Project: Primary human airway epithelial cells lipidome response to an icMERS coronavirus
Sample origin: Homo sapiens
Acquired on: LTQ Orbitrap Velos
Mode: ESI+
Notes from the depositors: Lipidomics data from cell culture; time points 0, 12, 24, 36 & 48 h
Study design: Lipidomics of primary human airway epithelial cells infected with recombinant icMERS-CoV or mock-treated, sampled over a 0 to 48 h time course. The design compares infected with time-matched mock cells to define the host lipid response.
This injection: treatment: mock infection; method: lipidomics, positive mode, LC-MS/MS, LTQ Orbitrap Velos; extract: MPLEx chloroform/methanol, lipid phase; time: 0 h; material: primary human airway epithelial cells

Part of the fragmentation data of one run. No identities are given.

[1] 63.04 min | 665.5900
184.0731 7
264.2699 7
265.2712 4
282.2805 9
283.2821 8
300.2906 6
301.2941 4
383.3347 4
440.2101 3
495.2678 5
496.2691 24
497.2723 39
551.3353 4
552.3323 37
553.3356 80
608.3950 11
609.3984 58
629.6116 7
630.5555 3
647.6165 100
648.5391 4

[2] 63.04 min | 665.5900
339.3912 9
340.3096 7
365.3243 8
366.3305 6
552.4306 4
553.3847 10
607.6843 3
608.5753 26
609.4661 100
610.1865 3
630.6443 56
646.8490 9
647.7174 62
648.6384 45

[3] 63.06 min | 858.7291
184.0082 100
673.8762 6
674.6968 65
695.8870 3
696.8156 4
697.8159 13
800.7678 5
801.7085 9
841.7312 24
842.7450 4

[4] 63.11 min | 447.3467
85.0611 15
99.1117 13
141.1070 53
148.9960 3
289.1058 100
307.2080 28
431.1613 5

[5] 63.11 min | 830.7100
184.0205 20
185.0445 3
645.6355 19
668.7107 100
689.7894 8
787.7429 14
812.8495 10

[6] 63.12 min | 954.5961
264.2222 21
325.2368 13
339.2206 14
350.2129 68
378.2199 22
547.4817 12
584.7542 37
585.6874 12
612.7454 42
630.6775 27
631.6281 15
741.6172 15
760.7578 16
781.4537 18
823.9175 15
859.5292 43
877.8193 17
894.8950 19
907.8580 20
935.9294 21
936.8442 100
937.8082 15

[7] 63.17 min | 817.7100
184.0494 100
184.9672 23
186.0392 9
631.6282 5
632.7542 52
676.7244 3
799.7454 27

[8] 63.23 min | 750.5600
95.0857 6
109.1013 4
120.9662 5
164.0082 6
184.0736 100
185.0773 23
186.0782 9
371.0473 83
372.0505 31
626.5856 5
707.4968 4

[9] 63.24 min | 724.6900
333.3634 30
340.0028 25
351.3952 100
364.3083 3
666.8296 7
706.8396 8
708.4182 51

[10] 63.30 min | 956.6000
184.0745 6
252.2689 11
264.2689 100
282.2796 14
368.3936 3
616.6365 6
632.6365 6

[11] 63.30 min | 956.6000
264.2452 40
282.2420 4
311.3251 4
561.6182 8
602.7652 4
614.7125 100
615.8578 4
616.7537 17
632.6676 98
794.8130 15
825.8684 4
861.4333 6
896.8630 6
920.9451 4
922.0455 5
937.9517 10
939.0070 28

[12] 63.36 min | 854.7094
184.1619 34
669.7566 7
671.7711 5
674.8146 3
713.8993 5
767.7310 4
794.7153 11
795.6926 100
836.8389 20
837.7570 12

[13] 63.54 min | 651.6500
264.3277 7
265.2831 9
266.3300 5
282.3033 5
283.2639 10
284.2908 6
300.2889 11
301.3073 11
302.2359 6
410.4908 4
591.6146 3
593.6813 61
594.5761 3
615.7636 4
616.6561 4
631.7690 6
632.7838 29
633.7083 100
634.6754 27

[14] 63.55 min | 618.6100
250.2118 3
251.2192 4
252.2416 4
264.2412 19
265.2697 28
266.2677 11
588.6643 16
600.0380 7
600.6713 100
601.3849 4

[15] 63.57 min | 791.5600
184.0735 100
185.0773 25
186.0780 15

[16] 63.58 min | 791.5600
184.0639 13
185.0310 5
605.6342 11
606.6527 100
667.8530 5
773.8162 4

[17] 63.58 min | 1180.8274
225.7600 21
326.1689 21
350.8055 24
523.5198 33
568.4635 35
570.5763 18
576.1673 21
578.3696 47
582.2821 25
607.2710 19
673.4719 18
714.4439 26
773.0215 23
940.7152 29
946.9109 23
959.1093 33
1019.0232 37
1026.1938 33
1039.2209 37
1104.8297 34
1121.9502 18
1162.8654 100

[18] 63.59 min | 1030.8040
402.4084 5
428.3639 51
603.7395 5
625.6490 15
687.8420 3
723.6047 100
724.6306 4
749.7477 5
798.6925 4
863.7367 4
933.0583 5
971.1807 4
972.0269 4
973.0118 3
995.9557 5
999.6160 5
1012.9606 18
1013.9661 8

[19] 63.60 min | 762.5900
184.0336 100
185.0112 19
186.0430 7
281.0676 5
282.0518 6
283.0534 11
431.1244 6
432.0877 4
433.1969 4
505.2096 9
506.2109 8
507.1445 11
577.5679 22
621.6511 5
744.7686 6

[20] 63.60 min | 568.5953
252.2689 5
264.2691 4
270.2796 5
282.2798 68
296.3317 9
300.2904 100
312.3268 63
550.5507 9

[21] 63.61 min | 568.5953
282.3245 4
300.3717 20
312.3766 100
313.0760 5
550.6893 12

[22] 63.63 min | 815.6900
184.0554 100
185.0587 9
674.7482 11
797.7737 16

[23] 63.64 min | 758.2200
149.0452 17
167.0557 6
184.0737 100
221.0847 13
225.0434 9
239.0952 9
281.0517 21
299.0623 44
341.0180 10
344.9764 3
355.0707 21
359.0293 26
367.3212 7
395.3530 5
415.0371 24
429.0898 14
503.1083 7

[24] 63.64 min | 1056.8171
430.4897 18
454.3707 28
522.5356 15
551.1833 16
605.8088 17
651.7534 31
749.7328 21
784.6351 18
790.6201 13
801.4761 40
805.7432 18
856.7501 16
909.1171 15
915.9219 23
936.7666 17
959.8379 14
994.8971 15
997.0801 28
1012.1627 14
1013.0293 17
1039.0370 100
1040.1539 20

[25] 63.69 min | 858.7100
184.0580 68
184.9678 14
673.6918 100
696.6646 5
799.7560 5
800.8207 3
840.8092 47

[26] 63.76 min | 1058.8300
376.0320 14
431.3370 12
454.3707 17
465.3801 14
574.8356 14
577.7145 49
603.8760 13
667.5658 15
696.7841 16
750.9213 12
803.6687 14
839.8811 13
917.9673 23
982.4395 16
996.9520 22
998.9960 35
1000.7905 18
1013.6819 12
1023.0527 17
1028.9229 18
1041.0382 100
1041.9999 32

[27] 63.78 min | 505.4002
109.1446 6
123.1324 6
165.1524 5
193.2320 6
221.1720 5
281.2309 15
282.1696 6
283.1398 12
323.3640 4
343.1582 5
351.4328 5
361.3737 3
364.3903 6
379.4099 4
417.2987 13
447.3533 8
449.4944 5
453.3579 3
470.5637 4
487.5414 100
488.4974 11

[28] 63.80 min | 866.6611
184.0044 100
207.9419 11
659.7708 20
681.7478 22
682.6539 3
683.7188 9
768.6693 9
779.5851 23
806.6810 10
807.6666 84
808.7423 10
848.8363 13

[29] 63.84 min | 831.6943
184.0327 100
184.9943 17
647.7794 12
814.7965 47

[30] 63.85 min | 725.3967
333.3669 12
334.3978 26
337.3779 14
340.0339 24
341.0104 11
351.3866 41
352.3569 100
363.3060 31
364.2777 91
365.1454 6
388.3804 12
390.2696 62
391.2650 6
579.6824 7
628.6193 7
666.5924 22
667.5864 17
669.7068 10
682.5990 15
707.9032 24
708.7225 60
709.4487 68

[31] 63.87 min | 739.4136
340.0448 15
347.2836 28
365.3167 92
370.4015 100
608.7728 6
720.4905 5
721.6692 16
722.4321 45

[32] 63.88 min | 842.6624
183.9981 100
184.9657 15
657.7076 9
658.6383 82
659.3033 4
825.8569 8

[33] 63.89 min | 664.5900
289.2902 5
341.3552 38
363.3192 4
551.4274 3
552.4272 12
607.5956 14
608.4974 100
629.6326 13
646.7574 14
647.6363 24

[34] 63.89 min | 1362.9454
334.8639 33
458.2628 38
460.6613 39
801.1265 32
853.5269 87
905.5385 38
936.2803 53
976.1108 47
990.2043 82
997.9468 58
1010.0654 46
1027.3561 100
1070.5656 49
1075.6633 72
1116.5037 33
1178.9974 43
1187.3279 34
1233.3893 32
1274.2767 64
1305.9742 41
1345.4410 44
1347.1855 73

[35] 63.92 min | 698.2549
149.0451 66
167.0556 23
207.0323 4
209.0117 3
221.0846 100
225.0432 98
227.0223 4
239.0951 76
281.0513 29
295.1034 45
299.0621 59
313.1142 9
355.0701 11
359.0280 4
369.1223 21

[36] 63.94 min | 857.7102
184.0335 100
672.6561 4
797.7577 4
798.7773 12
839.8207 59

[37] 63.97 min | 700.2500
149.0451 77
151.0418 12
167.0556 29
221.0846 100
222.0847 26
223.0813 32
225.0433 95
226.0431 27
227.0391 28
239.0952 71
240.0958 20
241.0920 22
281.0515 23
283.0487 13
295.1038 31
296.1044 13
297.1011 22
299.0620 46
300.0630 20
301.0591 32
369.1214 11
371.1202 17

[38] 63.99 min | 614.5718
264.2690 34
271.3263 5
313.2896 32
338.4153 6
341.3666 68
355.1904 7
356.2402 5
357.1476 25
358.2652 10
359.1022 18
360.2146 8
415.2302 8
484.5692 9
497.5546 8
502.4800 6
554.6132 6
555.4463 6
558.5408 16
579.5862 100
595.8820 24
596.7903 73
597.6575 66

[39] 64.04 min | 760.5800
184.0316 100
281.0681 3
364.2438 5
365.3126 9
366.2620 3
368.3461 7
392.2719 9
393.3167 15
394.3770 9
505.2153 4
619.6196 13
742.7742 9

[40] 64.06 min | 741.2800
101.1280 5
266.2845 54
267.2883 14
290.1553 7
294.3159 100
295.3210 25
320.3383 7
326.1875 7
341.3701 8
370.4031 23
371.4101 20
526.5865 7
627.0660 9

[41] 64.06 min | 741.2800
266.2927 87
292.3472 7
295.3391 31
348.3802 10
366.8561 22
371.3741 100
378.2784 7
385.3297 8
419.2391 11
448.2409 10
468.6823 9
600.6397 12
604.5460 8
609.9202 14
681.7001 15
682.6544 32
695.8766 10
697.5590 9
705.8262 15
723.2274 28
723.9120 16
724.6544 32

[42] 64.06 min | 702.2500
149.0450 49
151.0415 21
167.0558 20
221.0845 46
222.0850 24
223.0810 41
225.0431 50
226.0428 24
227.0394 43
239.0950 37
240.0960 19
241.0917 30
283.0474 12
295.1032 12
297.1007 24
299.0619 18
300.0627 12
301.0589 30
313.2738 17
339.2897 100
364.2616 13
371.1190 12

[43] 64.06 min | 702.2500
221.0434 17
222.0260 13
223.0371 25
224.0359 7
295.1078 18
296.0644 10
297.1075 31
298.0766 10
299.0535 6
339.3014 29
364.2486 99
369.0944 11
370.1399 14
371.1317 38
372.2114 16
373.1193 15
390.2973 24
445.1924 8
447.1878 8
521.2374 5
683.7896 14
685.0453 100

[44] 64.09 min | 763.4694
184.0170 18
185.0539 5
322.0102 24
323.0861 9
389.4385 16
407.4362 36
408.4448 100
579.7239 7
640.7690 27
644.7634 5
665.7008 4
666.7760 7
721.6213 4
745.4335 5
746.9176 35
747.5511 29

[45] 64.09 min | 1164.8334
371.1791 23
496.4213 20
533.0348 21
534.2789 18
562.5836 27
580.2750 48
605.3510 32
606.2778 38
655.8666 27
659.8096 21
660.7977 100
676.9095 79
677.8182 40
678.7748 69
738.6294 20
756.9071 25
793.6293 23
806.2275 23
840.8533 56
881.7222 24
1002.8685 63
1146.9901 63

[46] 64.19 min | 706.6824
183.9884 42
184.9304 5
380.4082 3
392.3798 2
476.4625 3
565.6966 11
579.5355 3
580.4247 2
587.7293 2
630.7518 47
648.6940 66
649.5752 5
670.8484 3
675.0657 2
678.8464 3
687.8357 3
688.7517 24
689.6796 6
700.9102 4
706.6927 100

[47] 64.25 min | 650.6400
592.6835 3
632.6998 100
633.7001 10

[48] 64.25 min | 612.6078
264.3087 100
366.4219 5
594.6935 3

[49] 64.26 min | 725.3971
333.3752 27
340.0878 19
351.4290 100
364.2857 4
365.3171 3
390.3702 3
594.8484 4
627.6932 3
666.5876 11
669.6597 6
681.6500 14
682.5864 6
706.8784 18
707.7949 26
708.4369 58

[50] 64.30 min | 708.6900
184.0958 11
185.0253 4
382.3896 5
563.6256 8
567.6633 4
581.5157 4
588.7815 4
612.7104 4
617.7156 4
627.8358 5
631.6891 7
632.6410 48
648.8282 5
649.8160 12
650.6659 65
652.7587 4
663.5476 72
672.5529 10
673.7188 19
689.7776 18
690.6879 100
691.7229 35

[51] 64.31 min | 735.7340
184.0816 53
185.0958 10
550.6807 4
594.7152 23
611.7247 4
630.7245 39
648.7253 100
675.6875 3
693.3638 3
717.6113 14
718.6759 14

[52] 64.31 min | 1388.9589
515.9811 21
524.5132 22
577.6078 20
730.5516 18
766.5527 22
785.6741 55
842.7255 34
958.8308 25
988.9103 20
1008.6912 51
1024.8634 41
1033.4022 23
1054.8625 20
1066.9114 29
1121.0806 18
1185.9247 29
1193.2699 19
1227.9253 18
1247.5568 20
1273.2643 41
1367.3348 28
1371.2028 100

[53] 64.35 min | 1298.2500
278.1859 64
629.7107 63
795.6147 39
841.0242 51
861.6411 59
924.5441 36
938.1486 100
960.0063 58
968.1458 32
969.7728 48
998.8381 40
1023.8899 54
1044.7878 35
1050.7410 52
1094.1367 40
1110.2122 82
1135.9843 70
1169.7412 34
1239.1255 47
1254.0759 38
1268.1454 32
1280.1289 72

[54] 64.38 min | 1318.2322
369.2604 15
487.3456 16
577.8015 28
652.2343 24
703.4653 16
707.4496 25
715.5339 22
716.5432 35
768.6064 22
852.7024 25
969.9679 17
994.9779 26
1051.5306 15
1157.0685 31
1193.2074 14
1206.0709 15
1282.2301 18
1284.2560 29
1295.2955 23
1300.3387 15
1304.3890 15
1318.2428 100

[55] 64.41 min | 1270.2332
367.0352 56
495.4655 100
572.9496 45
661.5103 43
683.5406 55
830.8536 98
831.7296 94
925.0494 62
985.8770 54
1066.4534 41
1082.1869 39
1092.8943 58
1099.8860 78
1114.5789 69
1115.9133 70
1163.4038 39
1196.6860 38
1210.0435 83
1211.6460 48
1219.1462 40
1251.9034 98
1253.1351 65

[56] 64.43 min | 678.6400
184.0539 7
303.3477 4
341.2787 11
537.6265 3
566.3292 3
618.6523 4
619.6177 4
620.7084 4
622.4691 6
642.6946 5
643.7422 16
660.7264 100
661.6127 74
662.5856 4

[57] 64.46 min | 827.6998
184.0579 100
686.8070 15
809.7643 28

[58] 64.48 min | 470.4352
338.3787 1
470.4364 100

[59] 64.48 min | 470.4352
338.4486 100
452.4173 44
453.4044 54

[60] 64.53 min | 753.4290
340.0044 16
361.4134 34
379.3650 100
390.3279 9
391.2603 9
697.5934 10
709.6400 3
710.6213 5
734.5300 3
735.1406 3
735.9169 20
736.5974 35

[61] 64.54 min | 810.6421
184.0729 5
365.3725 6
390.3353 100
391.2516 4
392.3698 7
393.3818 6
416.3656 5
418.3898 25
421.4181 39
446.3882 30
472.4357 11
627.6083 14
630.7205 6
669.8268 5
751.0372 7
751.6796 78
792.7855 31

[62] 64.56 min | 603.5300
149.1252 9
247.1846 15
253.2397 9
265.2376 78
321.2683 26
339.2921 8
341.4184 17
529.5402 28
543.4828 13
545.6365 15
567.6294 10
584.6619 28
585.6803 100
586.6539 14

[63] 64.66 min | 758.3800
184.0737 100
339.2905 5
364.2620 3
367.3217 41
369.3369 4
392.2938 7
395.3531 23
758.3848 20
